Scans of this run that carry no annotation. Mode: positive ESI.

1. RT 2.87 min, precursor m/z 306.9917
data <- data.frame(mzs = c(238.070, 282.063, 210.037, 210.074, 182.040, 239.073, 110.044, 283.064, 211.078, 211.040),
  intensities = c(100, 46, 38, 23, 22, 14, 9, 6, 4, 3))

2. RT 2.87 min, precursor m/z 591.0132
data <- data.frame(mzs = c(306.991, 308.988, 155.988, 307.994, 376.992, 285.008, 358.979, 325.003, 340.967, 108.016),
  intensities = c(100, 36, 19, 14, 13, 11, 8, 4, 3, 3))

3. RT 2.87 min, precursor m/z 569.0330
data <- data.frame(mzs = c(155.989, 285.008, 287.005, 108.016, 156.992, 286.011, 157.986, 92.020, 129.991),
  intensities = c(100, 53, 17, 12, 8, 7, 4, 3, 2))

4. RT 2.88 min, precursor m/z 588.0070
data <- data.frame(mzs = c(306.991, 155.989, 308.988, 301.062, 285.007, 307.993, 376.990, 358.979, 287.004, 325.003),
  intensities = c(100, 18, 14, 12, 11, 8, 6, 6, 5, 4))

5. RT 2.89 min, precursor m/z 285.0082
data <- data.frame(mzs = c(108.016, 92.019, 155.989, 129.991, 110.034, 109.020, 65.005, 93.023, 80.017, 131.989),
  intensities = c(100, 56, 56, 10, 7, 7, 7, 4, 4, 3))

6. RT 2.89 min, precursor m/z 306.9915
data <- data.frame(mzs = c(238.071, 282.063, 210.038, 210.074, 182.040, 110.043, 239.072, 283.069, 98.947, 231.106),
  intensities = c(100, 56, 35, 24, 22, 10, 9, 8, 6, 6))

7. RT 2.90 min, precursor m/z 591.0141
data <- data.frame(mzs = c(306.991, 308.988, 155.989, 376.992, 307.994, 285.009, 358.980, 263.125, 322.960, 378.987),
  intensities = c(100, 44, 31, 14, 11, 11, 10, 8, 5, 5))

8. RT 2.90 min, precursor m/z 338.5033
data <- data.frame(mzs = c(282.063, 110.043, 244.150, 129.077, 70.031, 84.049, 147.090, 283.066, 130.059, 156.054),
  intensities = c(100, 81, 27, 21, 19, 19, 17, 17, 16, 14))

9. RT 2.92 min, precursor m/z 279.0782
data <- data.frame(mzs = c(124.061, 98.946, 108.017, 204.024, 155.988, 213.094, 92.020, 191.066, 110.044, 186.015),
  intensities = c(100, 61, 39, 33, 25, 23, 23, 21, 20, 18))

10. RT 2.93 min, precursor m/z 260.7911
data <- data.frame(mzs = c(98.946, 110.044, 116.960, 156.054, 134.972, 130.976, 235.105, 70.031, 162.081, 194.998),
  intensities = c(100, 83, 39, 35, 23, 14, 14, 14, 13, 13))

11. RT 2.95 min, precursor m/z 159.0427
data <- data.frame(mzs = c(98.946, 116.959, 71.918, 134.974, 130.042),
  intensities = c(100, 35, 13, 12, 8))

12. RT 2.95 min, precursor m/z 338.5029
data <- data.frame(mzs = c(282.063, 110.043, 129.077, 244.149, 147.091, 130.061, 70.032, 120.054, 156.054, 217.116),
  intensities = c(100, 77, 23, 18, 17, 17, 16, 15, 15, 13))

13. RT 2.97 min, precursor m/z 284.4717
data <- data.frame(mzs = c(110.043, 155.989, 108.016, 156.054, 211.101, 235.104, 92.019, 70.032, 228.130, 207.107),
  intensities = c(100, 65, 56, 49, 45, 32, 24, 16, 16, 12))

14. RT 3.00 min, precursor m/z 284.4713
data <- data.frame(mzs = c(110.043, 156.054, 211.101, 155.989, 108.017, 235.102, 92.020, 70.032, 228.130, 207.105),
  intensities = c(100, 50, 44, 38, 37, 30, 15, 14, 14, 13))

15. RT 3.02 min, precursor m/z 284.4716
data <- data.frame(mzs = c(110.044, 211.102, 156.054, 155.988, 108.017, 235.104, 228.130, 92.020, 70.032, 207.106),
  intensities = c(100, 58, 54, 42, 35, 32, 18, 17, 17, 13))

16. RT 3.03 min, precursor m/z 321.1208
data <- data.frame(mzs = c(110.044, 231.107, 321.119, 84.049, 70.032, 232.112, 83.029, 111.045, 176.098, 152.120),
  intensities = c(100, 51, 36, 33, 20, 16, 13, 12, 12, 10))

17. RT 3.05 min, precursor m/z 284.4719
data <- data.frame(mzs = c(110.043, 211.101, 156.054, 108.016, 238.070, 235.104, 155.989, 70.032, 228.129, 207.105),
  intensities = c(100, 58, 56, 33, 33, 32, 26, 15, 14, 13))

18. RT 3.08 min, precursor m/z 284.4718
data <- data.frame(mzs = c(110.044, 211.101, 156.054, 238.071, 235.103, 155.989, 108.016, 70.031, 228.129, 207.106),
  intensities = c(100, 53, 49, 34, 29, 20, 19, 17, 14, 11))

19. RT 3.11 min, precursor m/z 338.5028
data <- data.frame(mzs = c(110.044, 282.062, 129.078, 244.150, 70.032, 84.050, 130.061, 120.053, 292.977, 305.059),
  intensities = c(100, 36, 33, 30, 26, 18, 16, 13, 12, 12))

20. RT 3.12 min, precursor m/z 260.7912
data <- data.frame(mzs = c(98.946, 110.044, 116.959, 156.054, 235.101, 70.032, 162.081, 134.972, 176.987, 111.048),
  intensities = c(100, 96, 42, 35, 18, 16, 14, 14, 14, 11))

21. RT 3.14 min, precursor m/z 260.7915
data <- data.frame(mzs = c(110.044, 98.946, 156.054, 116.959, 235.103, 162.079, 134.972, 111.050, 207.106, 176.987),
  intensities = c(100, 97, 43, 40, 20, 18, 17, 15, 13, 13))

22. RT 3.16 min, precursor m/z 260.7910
data <- data.frame(mzs = c(98.946, 110.044, 116.959, 156.053, 235.104, 123.053, 70.031, 162.081, 134.972, 176.988),
  intensities = c(100, 76, 53, 29, 27, 22, 20, 15, 15, 13))

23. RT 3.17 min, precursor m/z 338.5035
data <- data.frame(mzs = c(110.043, 272.103, 244.152, 129.077, 156.053, 98.945, 290.115, 84.049, 231.109, 70.032),
  intensities = c(100, 30, 26, 22, 20, 18, 17, 17, 17, 15))

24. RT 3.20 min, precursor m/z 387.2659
data <- data.frame(mzs = c(205.113, 178.100, 206.116, 196.112, 179.103),
  intensities = c(100, 26, 12, 3, 3))

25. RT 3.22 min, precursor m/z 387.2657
data <- data.frame(mzs = c(205.113, 178.100, 206.116, 196.112, 179.103, 223.125),
  intensities = c(100, 26, 11, 3, 3, 2))

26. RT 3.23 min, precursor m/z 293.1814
data <- data.frame(mzs = c(230.090, 248.102, 212.079, 72.048, 194.067, 257.103, 231.096, 193.103, 202.108, 249.105),
  intensities = c(100, 94, 73, 31, 25, 18, 14, 14, 14, 10))

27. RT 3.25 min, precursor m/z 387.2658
data <- data.frame(mzs = c(205.113, 178.100, 206.116, 196.111, 110.043, 223.126, 179.104),
  intensities = c(100, 25, 12, 3, 3, 2, 2))

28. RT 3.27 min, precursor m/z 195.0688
data <- data.frame(mzs = c(138.042, 195.069, 110.043, 123.016, 83.029, 154.051, 98.030, 150.946, 132.934, 109.012),
  intensities = c(100, 34, 33, 16, 7, 6, 5, 5, 5, 5))

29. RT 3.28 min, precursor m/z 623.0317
data <- data.frame(mzs = c(540.004, 623.031, 477.985, 558.015, 475.990, 393.963, 455.983, 413.970, 331.944, 415.965),
  intensities = c(100, 83, 42, 34, 24, 23, 22, 16, 14, 13))

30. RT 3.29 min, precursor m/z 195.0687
data <- data.frame(mzs = c(138.042, 110.044, 195.068, 123.017, 83.028, 109.012, 154.051, 70.031, 98.031, 150.947),
  intensities = c(100, 37, 24, 19, 11, 7, 5, 5, 5, 4))

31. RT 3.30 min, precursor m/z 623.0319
data <- data.frame(mzs = c(540.004, 623.031, 477.985, 558.014, 475.990, 393.964, 455.982, 413.970, 415.966, 331.943),
  intensities = c(100, 85, 38, 33, 24, 23, 19, 15, 14, 13))

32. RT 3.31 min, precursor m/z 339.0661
data <- data.frame(mzs = c(154.038, 156.054, 155.046, 339.066, 183.987, 110.043, 157.027, 273.085, 148.026, 201.035),
  intensities = c(100, 93, 85, 56, 28, 24, 23, 23, 21, 19))

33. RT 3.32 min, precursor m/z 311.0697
data <- data.frame(mzs = c(156.054, 108.016, 155.989, 311.069, 92.019, 245.088, 154.038, 173.037, 218.005, 155.046),
  intensities = c(100, 39, 37, 15, 14, 13, 12, 11, 9, 8))

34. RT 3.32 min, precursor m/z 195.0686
data <- data.frame(mzs = c(138.042, 110.043, 195.068, 123.017, 83.028, 150.946, 132.934, 154.051, 109.013, 70.033),
  intensities = c(100, 29, 27, 16, 9, 7, 7, 6, 4, 4))

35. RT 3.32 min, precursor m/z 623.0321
data <- data.frame(mzs = c(311.070, 312.072, 540.004, 156.054, 623.031, 155.989, 477.985, 313.068, 558.015, 245.088),
  intensities = c(100, 13, 13, 10, 10, 9, 5, 5, 5, 4))

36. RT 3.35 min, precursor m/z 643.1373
data <- data.frame(mzs = c(333.053, 334.056, 311.070, 385.042, 335.051, 156.054, 155.989, 312.073, 367.031),
  intensities = c(100, 19, 14, 9, 6, 4, 3, 2, 2))

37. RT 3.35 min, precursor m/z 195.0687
data <- data.frame(mzs = c(138.042, 110.043, 195.069, 123.017, 83.029, 132.934, 150.946, 98.031, 154.051, 70.033),
  intensities = c(100, 28, 27, 19, 10, 7, 6, 6, 5, 4))

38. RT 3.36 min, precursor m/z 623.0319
data <- data.frame(mzs = c(311.070, 312.072, 156.054, 155.989, 540.004, 623.031, 313.068, 245.088, 477.984, 218.006),
  intensities = c(100, 14, 12, 11, 10, 8, 4, 4, 4, 3))

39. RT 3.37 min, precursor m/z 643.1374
data <- data.frame(mzs = c(333.053, 334.056, 311.070, 385.041, 335.051, 156.054),
  intensities = c(100, 19, 11, 8, 6, 3))

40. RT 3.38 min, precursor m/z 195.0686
data <- data.frame(mzs = c(138.042, 110.044, 195.067, 123.017, 83.030, 132.934, 150.946, 154.050, 70.032, 124.085),
  intensities = c(100, 30, 25, 12, 6, 6, 5, 5, 4, 3))

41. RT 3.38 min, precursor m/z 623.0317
data <- data.frame(mzs = c(311.070, 540.004, 623.031, 156.054, 477.985, 312.072, 558.015, 155.989, 393.964, 475.990),
  intensities = c(100, 33, 28, 13, 13, 13, 12, 12, 8, 8))

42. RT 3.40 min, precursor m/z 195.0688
data <- data.frame(mzs = c(138.042, 110.044, 195.069, 123.016, 83.029, 154.051, 132.933, 109.011, 98.031, 139.045),
  intensities = c(100, 26, 26, 15, 8, 5, 5, 4, 4, 4))

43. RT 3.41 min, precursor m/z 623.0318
data <- data.frame(mzs = c(540.003, 623.031, 477.985, 558.015, 475.990, 393.965, 455.983, 413.971, 331.944, 415.967),
  intensities = c(100, 82, 36, 32, 24, 22, 20, 14, 14, 12))

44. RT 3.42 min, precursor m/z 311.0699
data <- data.frame(mzs = c(156.054, 108.016, 155.989, 92.019, 154.039, 173.037, 245.088, 311.069, 218.006, 155.046),
  intensities = c(100, 43, 30, 19, 13, 12, 11, 10, 8, 6))

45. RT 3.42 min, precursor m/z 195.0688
data <- data.frame(mzs = c(138.042, 110.044, 195.068, 123.017, 83.028, 109.011, 139.044, 154.052, 70.032, 132.933),
  intensities = c(100, 33, 28, 18, 8, 5, 5, 5, 5, 4))

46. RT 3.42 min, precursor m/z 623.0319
data <- data.frame(mzs = c(540.004, 623.032, 477.985, 558.015, 393.964, 475.990, 455.984, 413.970, 415.966, 331.943),
  intensities = c(100, 81, 39, 32, 24, 22, 19, 16, 15, 13))

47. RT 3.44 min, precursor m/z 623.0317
data <- data.frame(mzs = c(540.004, 623.031, 477.985, 558.015, 393.964, 475.990, 455.983, 415.967, 413.970, 331.944),
  intensities = c(100, 78, 39, 35, 26, 25, 22, 16, 15, 15))

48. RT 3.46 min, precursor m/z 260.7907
data <- data.frame(mzs = c(98.946, 110.043, 116.959, 156.055, 235.104, 70.032, 112.059, 134.972, 162.081, 176.992),
  intensities = c(100, 88, 47, 36, 23, 19, 15, 15, 13, 12))

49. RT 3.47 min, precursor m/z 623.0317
data <- data.frame(mzs = c(540.004, 623.031, 477.985, 558.014, 393.963, 475.990, 455.982, 413.970, 415.965, 331.943),
  intensities = c(100, 73, 37, 32, 22, 22, 21, 14, 14, 12))

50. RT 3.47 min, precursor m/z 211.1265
data <- data.frame(mzs = c(110.044, 70.032, 154.051, 98.031, 211.128, 138.104, 114.064, 183.130, 153.042, 93.015),
  intensities = c(100, 93, 75, 68, 66, 60, 43, 31, 22, 20))

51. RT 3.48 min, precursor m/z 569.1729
data <- data.frame(mzs = c(291.078, 398.122, 279.078, 399.125, 292.082, 382.127, 129.077, 204.027, 213.093, 195.068),
  intensities = c(100, 60, 24, 18, 16, 14, 12, 12, 11, 11))

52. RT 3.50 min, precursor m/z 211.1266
data <- data.frame(mzs = c(110.044, 70.032, 154.051, 98.031, 211.126, 138.103, 114.065, 183.130, 86.067, 93.014),
  intensities = c(100, 71, 60, 43, 33, 29, 24, 20, 19, 18))

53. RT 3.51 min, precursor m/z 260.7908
data <- data.frame(mzs = c(98.946, 110.044, 116.959, 156.053, 134.971, 162.081, 148.987, 235.101, 130.976, 70.031),
  intensities = c(100, 84, 35, 33, 22, 19, 18, 15, 15, 14))

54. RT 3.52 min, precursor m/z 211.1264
data <- data.frame(mzs = c(110.043, 154.051, 211.126, 70.032, 98.031, 138.103, 183.128, 93.016, 83.029, 114.063),
  intensities = c(100, 78, 55, 54, 53, 47, 34, 23, 22, 22))

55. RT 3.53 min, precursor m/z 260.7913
data <- data.frame(mzs = c(98.946, 110.043, 116.959, 156.054, 134.972, 162.082, 70.032, 235.103, 176.985, 130.977),
  intensities = c(100, 99, 44, 37, 30, 22, 19, 19, 16, 14))

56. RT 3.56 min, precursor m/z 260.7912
data <- data.frame(mzs = c(98.946, 110.044, 156.055, 116.958, 235.103, 130.977, 162.082, 134.972, 148.988, 70.032),
  intensities = c(100, 69, 31, 27, 20, 18, 17, 12, 12, 12))

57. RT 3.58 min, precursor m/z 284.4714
data <- data.frame(mzs = c(110.044, 211.100, 156.054, 235.102, 231.109, 228.127, 70.032, 166.040, 93.014, 207.104),
  intensities = c(100, 57, 30, 27, 14, 12, 11, 9, 9, 8))

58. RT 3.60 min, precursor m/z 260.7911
data <- data.frame(mzs = c(98.946, 110.043, 116.959, 134.972, 156.055, 130.976, 111.048, 162.081, 235.102, 176.988),
  intensities = c(100, 73, 50, 25, 24, 15, 14, 12, 11, 10))

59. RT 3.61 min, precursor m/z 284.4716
data <- data.frame(mzs = c(110.044, 211.101, 156.055, 235.104, 228.129, 169.077, 217.090, 231.110, 207.105, 70.032),
  intensities = c(100, 52, 47, 33, 16, 12, 12, 11, 11, 10))

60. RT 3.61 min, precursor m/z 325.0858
data <- data.frame(mzs = c(142.037, 155.989, 108.016, 170.071, 92.019, 110.043, 325.084, 231.072, 203.988, 297.052),
  intensities = c(100, 80, 61, 26, 23, 14, 12, 12, 11, 11))

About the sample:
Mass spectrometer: impact HD
Run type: pooled QC
Study: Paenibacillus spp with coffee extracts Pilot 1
